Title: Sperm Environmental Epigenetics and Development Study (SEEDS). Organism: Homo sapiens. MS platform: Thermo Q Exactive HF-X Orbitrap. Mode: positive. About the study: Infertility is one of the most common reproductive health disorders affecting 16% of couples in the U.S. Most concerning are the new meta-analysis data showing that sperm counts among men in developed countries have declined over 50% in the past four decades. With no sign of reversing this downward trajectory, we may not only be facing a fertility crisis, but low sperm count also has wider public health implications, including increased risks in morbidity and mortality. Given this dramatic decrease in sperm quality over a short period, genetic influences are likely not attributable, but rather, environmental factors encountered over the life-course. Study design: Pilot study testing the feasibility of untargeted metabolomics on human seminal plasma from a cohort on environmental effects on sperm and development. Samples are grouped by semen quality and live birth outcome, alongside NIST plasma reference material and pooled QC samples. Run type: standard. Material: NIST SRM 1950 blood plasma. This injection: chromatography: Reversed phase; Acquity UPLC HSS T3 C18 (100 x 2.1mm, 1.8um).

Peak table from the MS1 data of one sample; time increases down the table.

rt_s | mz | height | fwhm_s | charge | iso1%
218 | 163.981 | 1.7e5 | 14 | - | -
218 | 157.047 | 1.4e5 | 50 | - | -
218 | 155.107 | 1.4e5 | 44 | - | -
218 | 143.107 | 1.3e5 | 6 | - | -
220 | 232.154 | 4.9e6 | 6 | - | -
221 | 122.058 | 8.7e6 | 6 | - | -
221 | 145.050 | 2.0e6 | 12 | - | -
221 | 90.977 | 1.7e6 | 453 | - | -
221 | 157.084 | 1.7e6 | 6 | - | -
221 | 79.054 | 1.5e5 | 17 | - | -
221 | 148.039 | 1.4e5 | 14 | - | -
221 | 134.999 | 1.3e5 | 11 | - | -
221 | 105.070 | 1.2e5 | 17 | - | -
223 | 125.039 | 4.3e6 | 69 | - | -
223 | 168.063 | 4.0e6 | 6 | - | -
223 | 99.042 | 1.4e6 | 374 | - | -
223 | 121.008 | 8.9e5 | 302 | - | -
223 | 158.017 | 5.8e5 | 207 | - | -
223 | 107.972 | 3.1e5 | 502 | - | -
223 | 106.964 | 2.8e5 | 56 | - | -
223 | 113.096 | 1.3e5 | 37 | - | -
223 | 313.143 | 1.3e5 | 8 | - | -
224 | 134.118 | 9.1e6 | 15 | - | -
224 | 153.007 | 8.7e5 | 223 | - | -
224 | 155.032 | 6.7e5 | 6 | - | -
224 | 199.108 | 5.7e5 | 6 | - | -
224 | 221.090 | 4.9e5 | 6 | - | -
224 | 127.050 | 3.6e5 | 25 | - | -
224 | 129.102 | 1.3e5 | 46 | - | -
224 | 175.977 | 1.3e5 | 12 | - | -
226 | 232.154 | 9.1e6 | 6 | 1 | 12
226 | 161.012 | 3.0e6 | 17 | - | -
226 | 149.972 | 5.1e5 | 591 | - | -
227 | 91.095 | 1.5e5 | 76 | - | -
227 | 107.052 | 1.4e5 | 23 | - | -
229 | 195.063 | 9.0e5 | 8 | - | -
229 | 106.026 | 4.3e5 | 319 | - | -
229 | 154.049 | 2.5e5 | 11 | - | -
229 | 217.016 | 1.5e5 | 15 | - | -
229 | 106.979 | 1.4e5 | 46 | - | -
